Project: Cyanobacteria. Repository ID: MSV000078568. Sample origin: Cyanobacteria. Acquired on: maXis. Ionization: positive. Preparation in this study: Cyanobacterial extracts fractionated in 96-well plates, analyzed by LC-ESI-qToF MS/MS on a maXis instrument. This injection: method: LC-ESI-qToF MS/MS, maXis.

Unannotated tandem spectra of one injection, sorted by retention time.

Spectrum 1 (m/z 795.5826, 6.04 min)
793.525:100.0 792.476:16.1
792.227:16.8 781.282:16.1
780.115:13.5 750.330:14.8
736.768:17.1 729.461:16.4
727.459:16.1 719.347:13.8
695.427:14.8 669.690:17.8
647.290:17.4 633.645:13.8
533.690:14.5 515.322:15.5
481.233:14.5 479.053:16.4
476.147:16.1 467.350:13.8
397.254:20.4 385.233:16.8
352.097:20.4 342.133:14.5
335.247:18.1 315.232:21.1
247.213:18.4 133.081:16.4

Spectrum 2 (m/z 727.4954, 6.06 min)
725.333:31.8 725.225:27.2
724.478:26.3 723.542:26.3
723.489:48.8 675.154:23.0
668.453:23.0 661.443:30.9
642.363:25.8 641.344:29.0
561.190:21.7 535.774:26.3
505.232:21.7 461.675:25.8
413.061:25.8 405.347:23.0
389.250:22.1 382.171:25.3
374.656:30.9 336.132:48.4
335.124:100.0 265.086:24.9
229.101:31.3 227.141:23.0
202.164:24.9 199.094:23.5
190.050:21.7 177.114:25.8

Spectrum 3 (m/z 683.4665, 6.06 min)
680.444:36.1 679.436:26.2
670.812:28.3 654.820:26.7
647.219:27.8 630.317:27.2
601.259:43.5 600.248:28.3
599.252:37.2 598.289:47.1
598.244:100.0 566.214:26.2
565.206:43.5 563.677:30.9
561.217:26.7 549.221:27.2
546.790:30.9 505.259:28.8
453.191:28.3 419.220:35.6
394.699:30.9 309.190:40.3
306.143:31.4 287.147:26.7
265.070:26.2 177.112:37.2
133.085:51.3 125.137:31.4

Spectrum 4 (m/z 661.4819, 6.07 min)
659.516:39.1 659.372:43.5
658.511:43.5 627.238:26.1
569.752:32.1 549.712:26.1
516.718:27.2 495.700:26.1
473.674:26.1 397.040:41.8
365.159:26.6 352.098:33.7
351.097:100.0 345.203:28.3
336.265:27.7 335.131:52.7
319.259:34.2 300.082:29.9
291.233:30.4 291.131:26.1
262.220:27.7 250.106:27.2
225.007:26.1 199.102:26.1
185.130:28.8 177.111:27.2
163.114:27.7 159.120:28.3

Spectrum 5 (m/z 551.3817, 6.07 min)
547.861:43.4 545.711:42.4
541.201:49.1 536.235:53.7
523.218:65.1 521.251:74.5
521.120:43.4 507.691:48.1
501.090:48.1 493.240:100.0
480.264:43.4 479.268:89.6
462.488:48.1 433.204:42.4
390.220:42.4 385.142:42.4
372.231:82.0 371.225:65.1
335.123:51.9 327.183:47.2
295.165:43.4 274.132:41.5
269.241:51.9 217.060:49.1
199.098:45.3 177.114:63.2
171.069:42.4 156.080:49.1

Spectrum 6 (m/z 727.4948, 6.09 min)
725.314:14.1 723.791:16.9
723.492:25.9 663.454:17.5
661.447:19.2 649.738:13.8
642.343:21.4 641.340:18.0
640.221:13.8 626.285:29.0
553.246:23.1 521.216:14.1
484.220:20.3 480.261:14.4
426.777:14.9 417.325:13.2
360.100:13.5 358.218:15.2
353.223:13.2 352.923:13.0
342.163:13.2 335.122:100.0
292.175:16.9 287.148:15.2
260.126:13.8 227.126:14.1
133.085:25.1 117.089:15.8

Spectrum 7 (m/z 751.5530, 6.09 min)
749.501:100.0 747.565:7.8
745.677:6.5 738.661:6.0
696.241:6.8 685.464:6.1
579.681:7.5 470.190:8.0
442.054:8.2 439.056:6.0
436.166:6.3 355.158:6.3
342.977:7.5 336.135:15.0
335.129:13.9 309.197:6.1
231.063:8.5 221.137:8.6
211.132:6.3 211.053:6.1
202.108:7.5 191.103:6.4
163.104:7.0 162.097:6.4
159.115:7.0 156.127:6.7
133.088:7.1 116.072:6.4

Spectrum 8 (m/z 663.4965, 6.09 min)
661.546:3.9 661.450:100.0
656.228:3.9 645.256:3.7
621.232:4.2 601.284:3.7
599.212:3.6 542.810:4.1
529.180:3.7 505.215:3.4
461.103:4.2 446.190:3.9
440.207:3.6 430.238:3.4
394.953:3.7 387.031:4.3
354.014:4.2 353.275:3.7
353.101:5.1 352.104:19.1
351.098:26.5 348.268:3.4
335.127:3.6 285.117:3.4
212.098:3.9 207.133:3.6
199.112:3.5 165.131:4.2

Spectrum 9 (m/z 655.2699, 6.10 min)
653.251:20.3 595.221:11.1
582.204:12.7 570.236:17.1
569.236:81.3 568.227:100.0
552.227:11.5 529.721:12.0
529.189:12.7 523.224:14.5
520.195:12.2 519.202:27.0
510.218:21.0 509.214:30.4
495.169:11.3 480.179:11.8
473.355:12.0 469.274:27.0
429.172:12.2 415.180:11.5
344.201:14.1 335.124:20.3
225.007:10.8 212.118:11.3
211.206:11.1 202.097:13.4
193.094:10.8 118.073:10.8

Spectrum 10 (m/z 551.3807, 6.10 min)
549.301:43.6 546.284:35.7
522.245:40.0 521.259:51.4
520.256:32.1 519.500:33.6
506.200:33.6 485.346:37.9
463.205:34.3 453.086:32.1
435.247:32.1 427.160:34.3
374.179:33.6 371.227:100.0
343.117:32.9 336.130:31.4
293.135:35.0 288.921:31.4
283.172:31.4 276.014:32.1
261.045:33.6 221.140:32.1
218.070:32.9 215.065:31.4
183.124:32.1 171.061:32.9
156.073:47.1 133.085:30.7

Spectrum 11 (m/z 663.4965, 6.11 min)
661.574:4.5 661.449:100.0
661.295:4.4 619.442:4.7
600.094:4.6 581.801:5.0
535.324:5.4 511.745:4.9
475.370:4.8 392.122:4.6
353.094:11.3 352.101:12.6
351.200:4.4 351.098:51.3
336.138:5.4 335.260:7.0
324.881:4.9 323.179:5.0
317.264:6.1 291.233:6.4
274.175:5.3 274.050:4.6
258.121:4.5 221.144:4.7
177.114:6.8 175.109:6.1
133.086:5.1 88.075:4.9

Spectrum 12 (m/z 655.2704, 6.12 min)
653.252:17.7 597.290:12.1
587.822:8.5 583.262:10.5
581.204:18.0 571.250:9.3
570.228:9.9 569.229:23.6
568.229:100.0 553.218:9.8
551.232:8.2 534.247:7.8
520.204:9.8 509.212:14.9
508.212:8.8 470.091:7.6
469.263:14.3 467.187:7.6
428.184:7.8 344.852:7.9
343.223:11.6 341.210:8.1
288.897:8.8 282.141:8.8
281.096:10.9 207.081:9.1
167.089:8.1 115.035:7.8

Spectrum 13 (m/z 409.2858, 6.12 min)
407.267:17.9 407.229:16.4
407.073:16.8 406.803:21.4
395.182:27.1 384.747:16.0
382.662:16.0 378.056:17.9
375.728:24.0 365.974:16.8
356.187:17.2 354.105:16.4
348.190:16.8 335.124:100.0
335.076:18.3 329.287:16.0
281.096:19.5 280.876:16.0
267.044:16.0 243.050:17.9
223.121:18.7 222.150:16.0
211.079:16.8 205.081:18.7
177.110:18.3 143.010:21.4
133.083:17.6 121.061:16.0

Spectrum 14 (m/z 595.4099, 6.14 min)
592.423:66.3 576.207:53.3
553.246:49.5 544.684:47.7
525.236:43.0 517.710:43.9
509.277:43.9 504.218:47.7
491.672:50.5 447.166:57.0
429.825:46.7 406.262:48.6
375.184:44.9 369.149:54.2
353.214:43.9 338.162:46.7
338.066:58.0 335.122:94.4
332.190:48.6 331.174:86.0
294.930:46.7 261.093:52.3
214.117:100.0 199.089:48.6
177.108:47.7 171.056:67.3
111.040:47.7 109.073:44.9

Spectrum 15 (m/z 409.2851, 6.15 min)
407.470:47.9 407.246:62.6
407.016:37.4 406.258:71.5
394.462:37.4 383.706:33.3
375.740:37.4 374.360:35.0
371.164:39.8 351.212:32.5
350.005:32.5 335.123:100.0
329.176:43.1 318.189:35.0
307.174:42.3 303.117:33.3
274.112:41.5 256.167:35.0
235.153:43.1 227.225:36.6
205.090:46.3 199.117:47.9
178.112:40.7 151.122:34.2
147.001:44.7 139.136:34.2
133.081:34.2 91.051:38.2

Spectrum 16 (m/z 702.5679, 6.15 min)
700.596:24.0 700.520:26.4
700.406:87.6 699.407:100.0
685.512:36.0 622.269:20.7
601.650:21.1 599.211:21.1
579.337:29.8 539.212:20.2
528.232:22.3 489.216:21.1
397.253:21.1 394.166:24.4
389.258:20.2 382.272:26.9
335.124:21.9 309.193:21.1
271.259:21.9 265.168:29.3
249.122:24.0 247.205:23.1
245.149:23.5 221.130:20.2
189.047:20.2 167.106:39.3
135.078:22.3 111.119:28.9

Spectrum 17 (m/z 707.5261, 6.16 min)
705.475:100.0 704.547:4.4
703.537:5.9 639.407:3.1
335.126:4.6 309.193:3.2
291.229:6.5 175.093:3.9
133.085:4.5

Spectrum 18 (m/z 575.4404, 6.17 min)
573.395:100.0 573.311:4.2
441.330:3.4 291.231:4.5
247.201:3.1 177.114:3.7

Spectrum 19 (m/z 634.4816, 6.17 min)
623.779:17.8 618.427:14.6
617.422:100.0 600.186:15.2
553.301:31.8 520.185:14.3
513.258:14.0 491.305:15.2
460.154:13.1 454.175:12.8
366.160:14.9 365.148:13.7
301.142:13.7 292.235:12.8
288.924:13.7 273.221:16.0
247.205:23.6 228.026:13.1
227.135:13.4 219.170:12.8
191.122:12.8 186.093:14.9
185.081:17.8 178.121:12.8
158.963:14.6 133.085:21.6
121.065:13.1 120.049:15.5

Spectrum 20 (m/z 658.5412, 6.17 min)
656.490:31.7 656.388:57.6
656.239:26.9 655.382:100.0
655.266:34.5 655.228:32.3
641.482:23.8 597.276:18.4
577.431:18.4 573.397:19.6
552.218:20.3 537.259:17.1
535.306:19.6 507.073:19.9
397.244:22.8 353.210:24.4
337.035:18.7 336.133:19.0
309.187:42.4 291.227:17.7
279.124:18.7 247.204:24.4
221.140:22.8 177.109:26.0
175.096:19.9 163.117:16.5
159.073:17.7 133.084:41.5

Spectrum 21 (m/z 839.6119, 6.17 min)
837.558:100.0 835.416:28.8
835.197:22.8 818.392:25.6
771.472:37.0 768.704:24.5
757.768:23.9 751.509:23.9
688.323:27.2 676.515:22.8
672.757:25.0 671.529:30.4
654.719:23.9 642.205:25.0
612.773:23.9 573.301:23.4
549.227:25.0 547.237:29.9
517.139:34.2 487.185:29.9
475.044:24.5 441.293:23.9
416.840:25.6 302.175:23.4
301.152:23.4 200.964:28.8
149.020:22.8 110.104:27.2

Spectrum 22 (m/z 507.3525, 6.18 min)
504.124:60.2 479.279:46.9
435.236:58.1 409.252:43.9
408.789:48.0 381.194:67.3
335.189:48.0 335.134:52.0
328.204:65.3 327.198:73.5
313.288:65.3 309.201:52.0
296.182:52.0 272.063:44.9
261.141:43.9 257.117:43.9
230.111:46.9 227.123:48.0
226.952:53.0 211.128:43.9
199.094:51.0 189.124:44.9
171.060:100.0 157.103:43.9
156.060:48.0 140.079:50.0
136.117:48.0 111.117:59.2

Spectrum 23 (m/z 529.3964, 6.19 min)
527.435:57.0 527.355:78.5
465.350:50.5 465.176:63.6
465.077:44.9 452.891:48.6
450.036:49.5 439.263:43.9
416.011:57.0 408.117:57.9
403.232:99.1 384.139:58.9
361.279:55.1 359.028:46.7
340.398:43.0 306.176:50.5
292.236:45.8 291.237:100.0
283.148:45.8 279.703:52.3
247.207:49.5 238.101:45.8
226.182:43.9 221.143:56.1
201.167:43.9 147.039:46.7
137.022:52.3 134.093:44.9

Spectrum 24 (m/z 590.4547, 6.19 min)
587.378:26.5 583.694:18.2
580.812:19.3 574.398:44.0
573.950:17.1 573.401:100.0
537.305:17.4 512.137:20.0
509.274:34.6 456.762:18.2
447.246:29.1 375.198:16.7
347.088:16.4 291.232:28.4
273.263:23.6 247.203:40.7
243.149:17.8 243.124:17.1
235.130:23.3 221.140:16.4
215.178:18.9 215.091:21.5
200.096:16.0 177.111:18.9
171.063:26.9 155.084:17.8
133.085:68.0 126.051:16.7

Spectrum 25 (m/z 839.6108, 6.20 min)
837.556:100.0 836.418:60.6
835.616:88.3 835.370:59.6
783.498:47.9 776.056:50.0
767.822:50.0 752.534:56.4
751.394:50.0 653.589:45.7
653.223:48.9 622.304:46.8
617.235:45.7 594.272:54.3
524.183:63.8 508.980:53.2
491.208:52.1 477.238:44.7
468.233:57.4 450.117:47.9
418.015:50.0 344.128:51.1
320.024:45.7 305.175:52.1
301.135:47.9 161.092:51.1
149.086:52.1 98.103:44.7

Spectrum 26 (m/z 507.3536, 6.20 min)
505.385:26.4 505.299:27.0
504.061:28.8 492.678:30.7
480.055:27.0 476.130:38.6
467.169:27.0 465.141:28.2
427.244:31.9 426.197:31.3
423.125:31.3 415.865:27.6
411.118:27.6 386.170:27.0
327.260:28.2 327.202:100.0
319.127:27.0 310.189:28.8
287.137:28.8 200.098:26.4
191.122:27.6 187.148:27.0
184.059:26.4 171.061:30.7
156.097:31.3 138.086:38.6
123.115:27.0 103.075:27.0

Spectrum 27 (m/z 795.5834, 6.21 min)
793.531:100.0 793.344:12.6
793.200:15.9 792.763:12.6
791.593:15.0 790.417:15.3
760.424:12.4 689.280:12.4
680.867:12.4 535.541:16.8
519.201:14.4 473.108:15.3
457.222:12.6 446.096:12.6
444.993:14.4 437.172:12.4
430.234:13.2 368.232:14.4
365.187:12.4 354.102:12.9
341.152:18.2 316.187:12.4
297.142:14.1 291.080:15.0
235.138:12.6 231.142:20.3
198.057:12.1 175.956:14.4

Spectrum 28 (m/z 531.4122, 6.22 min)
529.371:100.0 529.171:3.5
404.237:4.6 403.234:5.2
247.203:3.0 121.061:6.8
105.064:3.5

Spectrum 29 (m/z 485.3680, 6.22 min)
476.695:48.3 467.183:64.3
466.387:48.3 453.283:59.8
441.897:50.6 437.947:54.0
434.235:52.9 428.712:48.3
425.668:56.3 388.093:69.0
383.207:52.9 359.206:81.6
343.748:52.9 341.170:48.3
331.208:49.4 307.196:51.7
306.188:52.9 283.179:47.1
282.121:51.7 247.206:92.0
232.120:51.7 225.010:50.6
212.095:52.9 210.114:56.3
165.089:100.0 158.055:50.6
153.046:55.2 70.941:47.1

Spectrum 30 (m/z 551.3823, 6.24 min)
548.419:20.3 525.246:45.7
481.258:26.3 466.244:56.8
465.242:100.0 465.189:40.6
453.227:57.4 438.201:23.7
425.212:52.6 372.234:41.4
371.229:62.8 331.173:30.0
303.140:26.6 287.147:56.0
271.148:25.7 259.117:39.4
246.107:22.9 243.120:19.7
221.134:24.3 216.094:19.4
215.091:23.7 200.100:29.4
199.092:74.3 186.082:27.7
177.114:30.0 171.059:64.0
156.070:23.1 142.060:19.7

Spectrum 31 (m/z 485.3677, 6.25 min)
483.283:59.1 482.073:61.3
465.721:38.0 465.381:46.7
465.313:35.8 453.779:37.2
453.281:38.7 444.791:39.4
428.885:41.6 410.658:41.6
396.140:45.3 378.217:38.7
374.087:39.4 360.218:40.9
359.199:100.0 315.190:45.3
307.168:35.1 306.176:36.5
291.232:61.3 283.171:47.5
259.113:35.8 239.104:49.6
221.143:40.9 209.846:37.2
209.116:49.6 164.914:36.5
139.122:37.2 133.082:35.1

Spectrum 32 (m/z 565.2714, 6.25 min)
563.358:16.3 562.400:20.1
561.394:12.6 551.418:21.6
551.219:33.1 550.222:100.0
547.240:18.6 537.241:22.8
536.242:18.0 523.232:13.8
522.225:19.0 521.217:84.1
519.238:20.1 493.262:14.4
493.224:21.8 480.225:15.5
478.224:13.8 477.223:16.5
411.155:11.5 384.260:13.4
356.442:11.7 318.207:11.7
314.173:11.9 314.035:10.9
242.219:12.1 241.213:24.5
209.065:11.3 166.993:10.7

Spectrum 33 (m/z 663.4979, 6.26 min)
661.451:100.0 659.513:3.8
595.378:5.0 301.141:13.9

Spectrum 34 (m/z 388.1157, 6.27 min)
386.241:16.0 386.177:19.3
385.759:19.0 385.250:16.3
356.111:24.5 355.890:15.7
354.117:59.5 353.120:37.5
352.119:100.0 351.067:17.5
341.212:13.6 337.295:17.8
328.944:13.9 311.115:16.9
305.214:14.8 287.144:14.2
286.080:14.5 206.152:13.6
192.992:20.2 180.986:14.8
177.132:22.4 156.105:14.2
144.079:13.6 141.047:18.1
133.111:16.0 129.070:14.5
105.067:15.7 61.900:18.1

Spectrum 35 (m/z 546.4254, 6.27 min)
530.376:29.5 529.370:100.0
507.228:11.9 474.681:9.4
404.224:8.4 403.230:28.7
359.213:8.4 344.080:9.9
335.258:15.2 313.119:8.2
305.155:9.2 291.227:15.2
287.150:11.9 265.169:8.7
247.205:22.7 233.069:9.0
221.134:9.9 191.172:8.4
177.107:12.5 166.079:8.7
165.093:8.9 156.072:8.4
149.032:8.4 134.093:10.2
133.087:19.5 127.039:8.0
121.063:14.5 103.055:8.9

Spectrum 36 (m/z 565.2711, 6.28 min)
563.342:32.5 562.401:50.4
561.389:25.0 551.413:32.9
551.218:40.7 550.222:100.0
548.236:18.9 538.247:37.5
536.236:29.6 530.243:18.9
523.295:26.4 523.223:26.8
522.222:63.9 521.217:62.5
519.226:20.7 509.393:17.9
508.243:22.1 507.213:21.1
495.208:29.6 477.220:18.6
473.788:18.6 449.255:21.8
371.229:25.4 353.117:17.9
257.162:17.9 214.024:17.5
205.024:20.0 142.944:18.6

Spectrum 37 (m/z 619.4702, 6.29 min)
617.422:100.0

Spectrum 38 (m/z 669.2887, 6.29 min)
667.261:6.9 666.474:30.3
665.472:41.0 610.232:6.1
609.221:8.4 595.220:11.1
594.211:7.0 585.255:7.3
584.250:8.0 583.251:44.3
582.246:100.0 568.227:26.5
567.222:67.2 565.245:11.0
555.251:10.1 554.250:24.1
553.240:61.6 551.224:6.1
550.221:11.4 539.228:18.6
537.245:11.3 535.201:9.3
533.221:11.1 518.191:7.1
511.235:8.6 495.246:6.6
481.227:8.2 463.209:6.4

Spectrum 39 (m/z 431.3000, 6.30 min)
429.734:32.7 429.318:100.0
429.268:45.9 428.774:79.3
428.312:28.3 428.264:63.5
420.294:85.6 407.241:29.6
397.226:30.2 388.257:29.6
381.223:28.3 365.247:28.3
356.040:30.2 354.094:28.3
352.105:61.6 340.214:34.0
315.204:31.4 310.133:37.7
286.019:42.1 277.149:30.2
251.159:34.0 244.122:28.9
193.083:32.1 146.088:34.0
144.069:32.1 136.971:34.0
133.083:28.3 100.991:28.3

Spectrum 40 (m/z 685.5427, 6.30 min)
683.435:100.0 683.264:8.2
682.402:3.8 672.820:4.1
653.767:3.9 619.438:16.3
605.719:4.3 535.417:4.2
509.402:5.5 508.666:4.6
503.308:11.1 477.816:3.9
441.715:4.8 397.236:6.7
332.092:3.9 327.230:4.3
320.169:5.8 315.288:10.6
289.185:3.9 265.161:13.5
227.236:7.0 221.136:19.2
214.129:3.9 177.113:19.0
141.054:4.2 133.085:13.0
133.026:3.9 70.025:3.9

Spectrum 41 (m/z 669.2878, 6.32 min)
667.495:7.5 666.465:20.8
665.469:36.4 637.223:5.9
629.219:7.1 626.238:5.8
609.230:9.0 584.257:12.3
583.246:37.5 582.246:100.0
581.237:5.6 569.227:7.1
568.229:39.3 567.221:53.9
566.237:5.6 565.242:12.0
555.257:15.1 554.247:42.8
553.243:45.4 540.230:7.5
539.232:16.3 538.249:7.4
537.241:6.7 534.224:7.6
533.216:12.5 523.228:6.5
511.229:8.0 481.217:6.3

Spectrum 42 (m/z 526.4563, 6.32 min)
524.416:25.9 523.304:10.6
511.405:10.0 510.406:32.4
509.403:100.0 507.387:28.1
498.273:8.7 490.815:9.2
452.005:8.6 421.357:9.4
404.235:17.3 403.230:49.9
335.312:8.9 335.253:10.1
327.199:16.7 315.289:17.5
315.177:10.3 291.227:24.3
283.180:8.6 271.261:8.4
235.130:9.2 205.119:32.9
192.881:8.3 177.108:39.3
165.089:20.8 137.073:9.0
133.083:18.6 74.945:8.9

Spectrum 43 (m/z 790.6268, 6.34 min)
787.263:42.4 775.562:80.8
773.555:59.6 760.609:54.6
754.890:47.5 706.969:48.5
682.274:49.5 682.129:46.5
663.113:49.5 615.224:47.5
593.278:47.5 529.556:48.5
436.195:45.5 424.043:44.5
423.691:48.5 406.218:42.4
396.204:42.4 326.163:44.5
319.227:56.6 287.111:58.6
271.266:42.4 257.172:50.5
249.116:41.4 245.127:52.6
221.152:41.4 159.100:50.5
133.084:100.0 114.129:42.4

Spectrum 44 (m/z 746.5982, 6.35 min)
743.442:26.5 733.752:25.4
729.530:100.0 687.316:32.0
683.470:24.3 623.501:26.0
623.466:24.3 605.827:27.0
594.097:26.5 581.403:28.7
501.170:27.0 484.242:24.3
452.197:26.5 443.147:24.3
438.534:24.8 377.671:29.8
376.153:24.3 306.052:30.4
276.066:24.3 239.181:35.9
224.977:30.9 205.124:29.3
178.116:28.7 177.111:76.2
165.070:28.2 133.083:58.0
127.149:27.6 81.942:29.3

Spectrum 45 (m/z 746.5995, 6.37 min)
744.341:15.6 730.540:40.6
729.536:100.0 716.927:16.3
703.402:15.2 686.513:16.3
658.295:16.3 655.209:19.2
643.307:22.8 626.447:16.3
612.252:22.1 596.191:18.5
580.544:15.9 545.749:15.2
543.979:16.3 519.210:15.2
517.751:18.5 421.208:18.5
371.179:22.8 363.269:15.6
324.100:15.6 315.285:25.4
302.023:18.1 301.142:17.4
209.100:15.9 177.112:17.8
141.167:18.5 133.084:92.0

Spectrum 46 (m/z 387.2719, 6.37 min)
385.279:46.7 385.242:51.8
385.182:46.0 384.744:100.0
384.244:73.4 355.219:34.5
341.198:45.3 340.718:40.3
318.701:36.0 306.115:38.1
302.176:38.8 287.084:40.3
283.015:37.4 277.100:43.9
274.182:46.7 272.136:42.4
267.139:46.0 246.054:38.1
240.044:37.4 225.016:34.5
202.004:38.8 183.081:43.2
177.111:80.5 161.044:36.7
144.074:36.7 141.025:34.5
119.070:41.7 101.015:43.2

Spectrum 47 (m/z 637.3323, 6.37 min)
635.413:100.0 634.445:21.5
633.405:12.2 619.300:9.9
597.464:8.8 595.314:10.5
594.311:13.1 593.313:41.9
591.376:15.3 573.243:12.1
565.292:9.4 564.267:8.0
563.229:10.2 548.274:13.6
547.274:11.7 546.262:20.8
531.257:9.2 519.270:8.3
503.239:12.6 491.278:11.5
459.275:21.1 362.059:7.9
353.222:7.9 331.175:9.2
265.158:8.1 221.143:13.3
177.112:19.6 133.085:26.1

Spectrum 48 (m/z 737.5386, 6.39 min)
734.571:62.3 733.538:60.9
731.354:60.9 693.151:68.1
691.742:73.9 669.463:69.6
665.472:100.0 639.238:63.8
629.299:63.8 502.686:69.6
473.289:69.6 444.271:63.8
422.127:65.2 420.493:60.9
412.152:69.6 391.102:72.5
387.179:82.6 366.103:68.1
362.229:66.7 360.172:68.1
341.221:60.9 338.096:60.9
324.078:63.8 314.187:65.2
271.138:69.6 266.160:73.9
226.958:62.3 220.135:63.8

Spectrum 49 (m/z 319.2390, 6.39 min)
317.705:62.1 317.242:53.7
317.204:81.1 302.220:51.6
293.844:46.3 291.178:45.3
265.135:56.9 251.121:61.1
240.989:50.5 239.171:51.6
238.074:44.2 235.205:45.3
234.126:46.3 233.072:81.1
216.052:53.7 207.107:45.3
205.090:46.3 189.037:100.0
183.086:90.6 162.977:59.0
161.067:60.0 160.038:54.8
157.048:47.4 145.017:71.6
140.058:54.8 129.084:53.7
114.099:49.5 113.095:44.2

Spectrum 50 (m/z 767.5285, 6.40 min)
765.498:59.6 765.334:65.4
750.326:75.9 746.649:48.1
724.463:100.0 723.469:55.8
717.235:51.9 708.499:44.2
549.218:54.8 547.833:43.3
503.197:50.0 501.121:42.3
492.718:48.1 491.464:54.8
453.196:48.1 436.215:42.3
436.178:46.1 431.202:47.1
417.084:45.2 397.210:43.3
375.254:42.3 359.159:49.0
351.085:54.8 307.834:48.1
305.175:51.0 239.033:49.0
216.146:50.0 202.099:51.9

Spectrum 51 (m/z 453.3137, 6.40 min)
450.784:65.7 450.284:82.1
450.204:68.7 444.321:82.1
420.807:65.7 420.281:71.7
405.059:79.1 401.689:100.0
396.278:95.5 396.188:64.2
394.735:64.2 387.754:80.6
383.737:88.1 374.733:88.1
351.200:85.1 338.220:65.7
332.157:67.2 322.096:65.7
311.129:64.2 290.123:64.2
277.099:64.2 269.152:68.7
266.216:62.7 259.119:77.6
202.102:67.2 185.073:83.6
177.115:80.6 133.083:67.2
